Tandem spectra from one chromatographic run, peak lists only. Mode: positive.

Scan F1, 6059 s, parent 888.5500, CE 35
dominant [70-100%]: [610.3720]
major [30-70%]: [550.3627 609.4913]
minor [10-30%]: [537.2225 549.3472 608.5558 860.6566]
trace [0-10%]: [538.3503 548.4147 565.5015 566.4021 582.4250 828.6071 856.6066 859.6619]

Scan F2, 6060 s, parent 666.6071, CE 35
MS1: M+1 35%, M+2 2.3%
dominant [70-100%]: [648.6370]
major [30-70%]: [607.1203 634.3322 647.7369]
minor [10-30%]: [272.9901 283.2479 321.1822 387.3273 422.2186 447.5453 480.4232 488.4995 520.5074 578.6339 599.5012 607.7242 616.7621 630.5443]

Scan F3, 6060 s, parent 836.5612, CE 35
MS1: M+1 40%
dominant [70-100%]: [313.3242 539.4025]
major [30-70%]: [337.3589 575.6133 801.5355 819.3840]
minor [10-30%]: [314.3036 563.3963]
trace [0-10%]: [262.8805 338.2029 454.4593 465.3731 523.8170 564.3843 610.2119 617.7582 625.4882 802.6235]

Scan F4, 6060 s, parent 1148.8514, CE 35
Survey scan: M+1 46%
dominant [70-100%]: [1113.5485]
major [30-70%]: [575.5052 851.3635 875.5002]
minor [10-30%]: [636.4200 961.6051 1128.1128 1130.3590]
trace [0-10%]: [356.1731 409.8397 520.3535 522.3494 563.6584 684.1798 771.8112 841.6283 906.6671 1096.1560]

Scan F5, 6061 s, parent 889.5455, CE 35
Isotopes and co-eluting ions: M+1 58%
dominant [70-100%]: [612.3430]
major [30-70%]: [552.4404 611.4087]
minor [10-30%]: [551.4581 862.6534]
trace [0-10%]: [553.4109 584.4865 613.3694 863.6762]

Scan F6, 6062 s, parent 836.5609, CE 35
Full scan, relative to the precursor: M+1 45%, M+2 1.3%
dominant [70-100%]: [313.3307 818.3539]
major [30-70%]: [421.9208 539.2530 563.3535 575.6537 636.2479]
minor [10-30%]: [371.4017 393.4368 443.3035 488.1245 513.8007 719.8575 761.6800 778.0495 793.4985 800.6820 808.4947]

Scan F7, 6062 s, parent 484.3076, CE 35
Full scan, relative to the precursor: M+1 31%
dominant [70-100%]: [467.4158]
major [30-70%]: [441.4857 457.4451]
minor [10-30%]: [231.2687 257.1474 329.6972 343.3666 359.3528 369.3614 373.3277 387.3627 401.2927 429.3133 439.4081 443.4591 449.3838]
trace [0-10%]: [415.3626 455.4009]

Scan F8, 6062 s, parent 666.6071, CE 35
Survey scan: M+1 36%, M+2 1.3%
dominant [70-100%]: [648.3180]
major [30-70%]: [649.2988]
minor [10-30%]: [437.5018 445.2102 453.5283 479.3287 494.5010 498.2469 532.3272 558.6712 563.4063 569.5057 603.7635 607.5236 617.4399 630.5837 635.3213 637.9978]

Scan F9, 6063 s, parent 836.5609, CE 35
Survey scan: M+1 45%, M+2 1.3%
dominant [70-100%]: [313.3265 539.2588 575.6193]
major [30-70%]: [337.3470 563.3566]
minor [10-30%]: [314.2874 801.4805 819.3450]
trace [0-10%]: [329.3051 508.5335 540.4789 591.5674 702.9153 703.5499 727.1212 777.8079 778.6362 783.6334]

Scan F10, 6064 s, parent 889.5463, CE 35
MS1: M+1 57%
dominant [70-100%]: [612.3488]
major [30-70%]: [552.3953 611.3875]
minor [10-30%]: [551.3980 862.6680]
trace [0-10%]: [553.3746 584.4715 613.3262 863.6597]

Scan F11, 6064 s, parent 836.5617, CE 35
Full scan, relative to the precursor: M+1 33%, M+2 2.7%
dominant [70-100%]: [819.2770]
major [30-70%]: [313.3717 539.3124 563.5637 575.4588 719.6595 818.4188]
minor [10-30%]: [337.2157 441.8030 510.5950 527.0876 548.1907 610.5584 635.0927 683.6385 684.5659 708.5334 777.7266]

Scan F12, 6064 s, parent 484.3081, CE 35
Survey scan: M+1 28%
dominant [70-100%]: [467.4616]
major [30-70%]: [441.3947 457.4455]
minor [10-30%]: [319.2151 327.3005 329.3419 331.2055 345.2815 359.4193 369.4147 373.3068 387.3981 401.4417 439.4184 442.9548 466.8232]
trace [0-10%]: [343.3712 357.4332]

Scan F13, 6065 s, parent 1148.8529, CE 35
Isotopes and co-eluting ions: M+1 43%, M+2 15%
dominant [70-100%]: [851.6191 1113.6389]
minor [10-30%]: [393.2745 430.1959 815.2440 875.5012 887.4620 1077.3524 1089.2404]
trace [0-10%]: [359.7750 575.1115 649.5965 655.5386 777.2263 850.0969 1077.9990 1095.4919 1112.3971]

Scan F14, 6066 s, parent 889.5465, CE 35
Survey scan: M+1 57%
dominant [70-100%]: [612.3412]
major [30-70%]: [552.4006 611.3955]
minor [10-30%]: [551.4299 862.6206]
trace [0-10%]: [553.5435 584.4444 613.3279 863.7520]

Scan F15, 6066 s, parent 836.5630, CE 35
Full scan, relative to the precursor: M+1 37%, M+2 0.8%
dominant [70-100%]: [313.2932 539.4158 575.5685]
major [30-70%]: [563.3979 801.2822 818.5362]
minor [10-30%]: [337.3160 442.7178 465.2879 498.3472 583.3094 631.9785 761.9399 774.4954 775.4230 790.8749 800.6026 801.9139]

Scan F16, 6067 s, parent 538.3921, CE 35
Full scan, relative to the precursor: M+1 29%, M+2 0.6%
dominant [70-100%]: [281.3537]
major [30-70%]: [299.3452 520.6253]
minor [10-30%]: [282.3174]
trace [0-10%]: [283.2585 452.3461 455.4237 479.4210 489.6845 497.3282 503.3995 510.3629 519.7760]

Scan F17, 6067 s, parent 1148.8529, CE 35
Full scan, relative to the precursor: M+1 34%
dominant [70-100%]: [851.5206 1113.4177]
minor [10-30%]: [503.1470 575.4714 691.4280 875.1407 893.6212 1095.8118 1134.8059]
trace [0-10%]: [337.3634 429.0643 569.0773 647.7188 745.7390 817.4767 875.7430 877.5204 962.9994]

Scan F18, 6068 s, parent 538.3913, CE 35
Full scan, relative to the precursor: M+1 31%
dominant [70-100%]: [478.4314 510.2912 520.5324]
major [30-70%]: [299.1473 493.1888]
minor [10-30%]: [191.1193 300.2914 373.3295 391.2722 423.4782 450.7069 451.4048 452.4396 479.3589 491.2565 494.0232 519.5363 521.3154]

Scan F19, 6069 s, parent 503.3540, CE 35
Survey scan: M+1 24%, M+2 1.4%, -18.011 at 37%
dominant [70-100%]: [485.4031]
major [30-70%]: [349.2841 401.3539 459.4652 475.5501]
minor [10-30%]: [181.1629 195.0167 207.1002 219.0720 221.1766 235.1793 245.1932 275.2449 291.2737 357.4067 375.4086 377.3647 457.3839]

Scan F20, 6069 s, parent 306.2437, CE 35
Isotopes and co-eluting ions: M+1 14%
dominant [70-100%]: [165.9998]
major [30-70%]: [278.2725]
trace [0-10%]: [97.9213 128.0242 222.1450 274.2268]

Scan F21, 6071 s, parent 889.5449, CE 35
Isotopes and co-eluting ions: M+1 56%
dominant [70-100%]: [611.3932]
major [30-70%]: [551.4463]
minor [10-30%]: [550.6267 610.5643 861.6764]
trace [0-10%]: [583.4252 609.5664 860.8207]

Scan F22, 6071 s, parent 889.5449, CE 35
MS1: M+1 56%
dominant [70-100%]: [611.3016]
major [30-70%]: [551.3318]
minor [10-30%]: [612.3146 861.6905]
trace [0-10%]: [552.3833 583.3977 862.7089]

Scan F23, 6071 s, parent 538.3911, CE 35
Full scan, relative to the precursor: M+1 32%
dominant [70-100%]: [281.3214]
minor [10-30%]: [299.3281 478.4194 510.4796 520.6920]
trace [0-10%]: [244.1149 271.2763 358.3129 371.0039 412.2979 479.3062 503.4446 519.8517 525.4538]

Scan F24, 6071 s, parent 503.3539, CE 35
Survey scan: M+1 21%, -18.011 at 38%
dominant [70-100%]: [459.4581 485.4173]
major [30-70%]: [349.2448 401.3722 475.4156]
minor [10-30%]: [205.0201 207.1374 235.1480 245.2122 259.1981 295.2097 305.1778 345.3616 357.3058 359.2403 361.3381 377.3228 387.4036]

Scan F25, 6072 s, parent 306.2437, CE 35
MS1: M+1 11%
dominant [70-100%]: [166.0052]
major [30-70%]: [278.2495]
trace [0-10%]: [128.0323 248.2657 274.2853]

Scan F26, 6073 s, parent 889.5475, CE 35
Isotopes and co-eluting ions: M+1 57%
dominant [70-100%]: [611.3903]
major [30-70%]: [551.3991]
minor [10-30%]: [610.5731 861.7089]
trace [0-10%]: [550.4346 583.4850 609.5593 860.9365]

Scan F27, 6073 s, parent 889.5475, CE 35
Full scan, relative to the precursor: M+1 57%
dominant [70-100%]: [611.3455]
major [30-70%]: [551.4141]
minor [10-30%]: [612.3657 861.6900]
trace [0-10%]: [552.4076 583.3795 862.7017]

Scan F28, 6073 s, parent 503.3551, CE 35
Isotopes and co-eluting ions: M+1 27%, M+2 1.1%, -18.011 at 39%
dominant [70-100%]: [459.3645 485.5564]
major [30-70%]: [181.0644 221.0421 349.3774 401.4585 475.5026]
minor [10-30%]: [207.1281 219.1772 245.2765 273.2561 295.3011 305.3162 331.3066 357.2895 359.3546 377.3561 457.4771]

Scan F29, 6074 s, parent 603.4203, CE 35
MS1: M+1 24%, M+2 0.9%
dominant [70-100%]: [409.3729 585.4561]
minor [10-30%]: [584.6541]
trace [0-10%]: [345.2535 568.3748]

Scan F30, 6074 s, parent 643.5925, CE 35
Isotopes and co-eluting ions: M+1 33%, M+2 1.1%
dominant [70-100%]: [625.4363]
minor [10-30%]: [291.0988 335.6765 371.8103 599.1673 626.2347]
trace [0-10%]: [204.0551 401.3301 417.4866 437.2063 498.7943 565.2800 583.0998 595.2413 598.1461 600.3254 607.4008 628.3677]

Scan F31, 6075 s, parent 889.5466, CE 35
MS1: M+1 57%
dominant [70-100%]: [611.3899]
major [30-70%]: [551.4208]
minor [10-30%]: [550.6901 610.5551 861.5645]
trace [0-10%]: [579.3601 583.5168 609.6163]

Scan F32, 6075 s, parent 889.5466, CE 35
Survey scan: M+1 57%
dominant [70-100%]: [611.2859]
major [30-70%]: [551.3757]
minor [10-30%]: [612.3386 861.6884]
trace [0-10%]: [552.3524 862.6839]

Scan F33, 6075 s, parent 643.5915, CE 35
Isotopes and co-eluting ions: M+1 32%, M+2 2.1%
dominant [70-100%]: [624.7782]
major [30-70%]: [597.3892 615.6323 626.4786]
minor [10-30%]: [308.1136 335.3773 371.2244 372.0861 433.6613 496.5018 498.7040 568.3802 569.5671 579.2691 583.2978 611.6379 625.5201 634.1801]

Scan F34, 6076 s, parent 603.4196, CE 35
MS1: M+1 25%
dominant [70-100%]: [409.2991 585.5079]
minor [10-30%]: [584.7963]
trace [0-10%]: [557.4741 567.5710 586.5041]

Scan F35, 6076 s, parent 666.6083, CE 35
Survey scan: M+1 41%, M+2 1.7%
dominant [70-100%]: [649.5724]
minor [10-30%]: [389.3578 417.1299 607.5898]
trace [0-10%]: [311.1670 411.4905 456.5203 460.0780 498.4077 505.5440 516.9744 533.5971 549.6071 612.6792 613.7387 621.7925 623.5845 650.6207]

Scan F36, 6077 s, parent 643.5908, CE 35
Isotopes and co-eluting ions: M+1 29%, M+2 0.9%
dominant [70-100%]: [498.4625 611.4985 625.6834 626.3987]
major [30-70%]: [295.3702 319.3022 339.4015 372.2777 411.1830 543.3680 546.3333 583.4620 593.8870 598.9644 615.5034 625.0096]
minor [10-30%]: [356.0131 582.6275]

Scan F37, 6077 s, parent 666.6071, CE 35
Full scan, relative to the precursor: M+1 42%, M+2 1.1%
dominant [70-100%]: [649.5736]
minor [10-30%]: [389.4178 565.0417 607.1601 621.5338 625.4855 648.8764 650.4070]
trace [0-10%]: [421.2394 434.1837 469.5535 525.6118 553.6196 555.2253 559.5794 578.4888 582.4582 635.4291]

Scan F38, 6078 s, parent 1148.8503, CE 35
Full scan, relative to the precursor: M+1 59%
dominant [70-100%]: [851.5325 1113.7021]
major [30-70%]: [575.5760 875.4855]
minor [10-30%]: [857.5569 887.6329 1095.6667]
trace [0-10%]: [337.3542 503.4318 765.5718 777.3742 1059.6779 1077.7695]

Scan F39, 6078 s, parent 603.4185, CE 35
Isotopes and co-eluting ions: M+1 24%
dominant [70-100%]: [409.3253 585.5364]
minor [10-30%]: [345.3549 584.8531]
trace [0-10%]: [315.1218 374.4312 429.2047 567.4432 586.5166]

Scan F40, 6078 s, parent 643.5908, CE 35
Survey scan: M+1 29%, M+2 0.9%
dominant [70-100%]: [626.4124]
major [30-70%]: [398.1133 512.7889 523.1219 584.6386 598.2761 627.3126]
minor [10-30%]: [210.1762 371.0714 447.0864 453.3574 488.4161 499.8571 526.4732 545.0317 547.4026 612.0464 616.6437]

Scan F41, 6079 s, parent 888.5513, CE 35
dominant [70-100%]: [610.3591]
major [30-70%]: [550.4158 609.5165]
minor [10-30%]: [549.3541 860.7444]
trace [0-10%]: [537.3533 566.3122 578.3430 582.5032 608.6075 611.3903 828.6698 856.4946 859.7307]

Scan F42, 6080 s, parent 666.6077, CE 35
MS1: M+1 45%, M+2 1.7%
dominant [70-100%]: [649.6375]
major [30-70%]: [607.3463]
minor [10-30%]: [389.3933 415.2287 525.4213 565.6384 623.7001 635.6227 639.4534 648.6633]
trace [0-10%]: [406.7896 475.5254 503.4831 548.1651 603.9562 621.3203 631.3657 650.5760]

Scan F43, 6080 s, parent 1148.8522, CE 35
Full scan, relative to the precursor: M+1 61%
dominant [70-100%]: [851.5364 1113.6482]
major [30-70%]: [575.6370 875.5270]
minor [10-30%]: [857.5107 887.7777 1095.7156]
trace [0-10%]: [649.6021 765.6122 777.3660 839.6041 1077.6602]

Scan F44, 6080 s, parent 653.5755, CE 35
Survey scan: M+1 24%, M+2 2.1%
dominant [70-100%]: [383.3975 593.3373 635.6451]
major [30-70%]: [389.2693 401.3325 634.9385]
minor [10-30%]: [201.1082 219.0533 233.0599 271.1878 272.1839 341.1907 355.3292 373.1033 382.7132 407.0334 594.3742 625.4023]

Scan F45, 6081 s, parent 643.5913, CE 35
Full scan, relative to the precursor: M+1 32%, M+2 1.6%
dominant [70-100%]: [498.4971 626.4639]
major [30-70%]: [512.5262 523.4380]
minor [10-30%]: [222.9954 283.2153 345.3622 371.2426 431.2233 466.9873 484.3810 485.3549 499.5345 542.4852 548.1143 598.7275 625.4852 627.4328]

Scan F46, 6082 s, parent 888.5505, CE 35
dominant [70-100%]: [610.4524]
major [30-70%]: [550.3743 609.4676]
minor [10-30%]: [549.4413 608.5143 860.7105]
trace [0-10%]: [536.3765 537.4016 538.4308 548.3934 551.6024 566.4403 578.4669 856.5914 859.9415]

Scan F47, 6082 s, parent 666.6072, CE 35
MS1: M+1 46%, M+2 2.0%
dominant [70-100%]: [647.8266 648.5991]
minor [10-30%]: [630.7032 631.7116 634.1943 634.9404 647.2208]
trace [0-10%]: [349.7335 372.2173 464.5317 491.0834 497.2081 498.3632 519.2502 537.4852 553.6039 610.2902 617.3652]

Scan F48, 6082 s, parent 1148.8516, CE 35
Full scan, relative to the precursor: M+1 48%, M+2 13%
dominant [70-100%]: [851.5054 1113.7451]
major [30-70%]: [575.5565 875.5504]
minor [10-30%]: [337.3799 777.5103 857.5726 887.6666 1077.6125 1095.8016]
trace [0-10%]: [503.2075 625.4458 1095.1542 1113.1013]

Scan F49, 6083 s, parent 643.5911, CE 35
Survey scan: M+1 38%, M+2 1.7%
dominant [70-100%]: [498.6618 512.7025 626.5362]
major [30-70%]: [484.4009 598.6153 614.3316 627.4603]
minor [10-30%]: [221.2215 311.6635 315.1609 353.2786 485.3644 499.5801 513.3234 564.1727 585.2481 596.6954 615.5817]

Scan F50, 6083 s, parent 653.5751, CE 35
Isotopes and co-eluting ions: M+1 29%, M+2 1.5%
dominant [70-100%]: [383.3964 593.4128]
major [30-70%]: [401.3318 635.7188]
minor [10-30%]: [201.1490 215.1452 271.2217 355.3450 389.3931 521.1575 594.4588 634.7552]
trace [0-10%]: [272.2164 327.2246 333.3301 369.3568 443.4107 625.5585]

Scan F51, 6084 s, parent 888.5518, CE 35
dominant [70-100%]: [610.3456]
major [30-70%]: [550.4048 609.4896]
minor [10-30%]: [549.4299 608.4776 860.7070]
trace [0-10%]: [537.4060 538.2565 551.4606 566.3119 578.4099 582.2945 828.6953 855.4274 856.6161 859.7324]

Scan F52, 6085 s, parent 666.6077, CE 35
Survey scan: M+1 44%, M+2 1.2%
dominant [70-100%]: [648.6125]
major [30-70%]: [647.7635]
minor [10-30%]: [498.4299 634.5006]
trace [0-10%]: [283.1387 323.3717 370.4398 389.4476 445.4677 447.4447 484.3409 566.5134 592.4733 617.5175 630.8165]

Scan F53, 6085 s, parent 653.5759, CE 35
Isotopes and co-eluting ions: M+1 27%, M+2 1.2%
dominant [70-100%]: [383.3493 593.3941]
major [30-70%]: [401.3655 634.6496 635.6218]
minor [10-30%]: [201.1193 215.1466 219.0709 271.1357 341.2688 355.2448 369.2222 389.4379 439.4656 521.2939 594.5190 621.4977 625.6144]

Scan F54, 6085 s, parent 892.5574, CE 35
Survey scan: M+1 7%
dominant [70-100%]: [612.5123 613.4075]
major [30-70%]: [552.3500 553.4016 611.6094 863.6627]
minor [10-30%]: [551.3629 614.4492]
trace [0-10%]: [554.3834 584.4124 864.6887]

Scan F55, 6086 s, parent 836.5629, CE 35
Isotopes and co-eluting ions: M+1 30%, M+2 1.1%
dominant [70-100%]: [313.3216 539.3419 563.3217 575.6084]
major [30-70%]: [819.3873]
minor [10-30%]: [269.1623 314.3275 497.3878 540.8699 542.0484 583.7509 587.6464 593.6092 661.2475 689.5685 777.8107 778.4650 820.3279]

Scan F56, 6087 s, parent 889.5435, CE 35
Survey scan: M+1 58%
dominant [70-100%]: [612.3473]
major [30-70%]: [552.4402 611.3975]
minor [10-30%]: [551.3958 862.6379]
trace [0-10%]: [553.4106 613.3892 863.7393]

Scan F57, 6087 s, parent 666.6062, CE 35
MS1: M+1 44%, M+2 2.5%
dominant [70-100%]: [648.6573]
major [30-70%]: [647.6752]
minor [10-30%]: [606.2100 634.6646]
trace [0-10%]: [240.0000 335.1451 342.2085 454.0597 455.5305 475.4047 508.0544 537.6509 564.4525 598.4640 607.3409 608.7290 616.3245 638.1373]

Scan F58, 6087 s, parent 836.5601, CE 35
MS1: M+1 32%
dominant [70-100%]: [777.5941 817.7081 818.8234]
major [30-70%]: [420.3572 575.6280 659.5024 674.8080 786.4074 794.0954]
minor [10-30%]: [497.4259 539.4597 590.9534 643.5578 656.4774 673.4716 695.6512 709.6408]

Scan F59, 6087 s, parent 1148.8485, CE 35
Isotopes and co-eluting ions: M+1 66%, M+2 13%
dominant [70-100%]: [1113.7778]
major [30-70%]: [851.6600]
minor [10-30%]: [575.7408 777.3896 851.0414 875.1935 875.8068 887.8068]
trace [0-10%]: [337.4164 691.8401 803.0922 816.5907 836.7357 1078.1512 1087.9774 1088.7639 1095.2534 1112.8198]

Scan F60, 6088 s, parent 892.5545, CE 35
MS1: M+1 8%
dominant [70-100%]: [612.3760 613.3703]
major [30-70%]: [552.3820 553.3950 863.6679]
minor [10-30%]: [551.4053 611.3986 614.3375]
trace [0-10%]: [554.4343 585.4888 864.7695]

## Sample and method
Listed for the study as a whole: Petroselinum crispum, blank sample
Acquired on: LTQ-FT (Thermo Fisher Scientific)
Sample: tissue: root; treatment: cultivation shelf grown; cultivar: Paramount; organism: Petroselinum crispum
Study: LC-MS analysis of parsley
Repository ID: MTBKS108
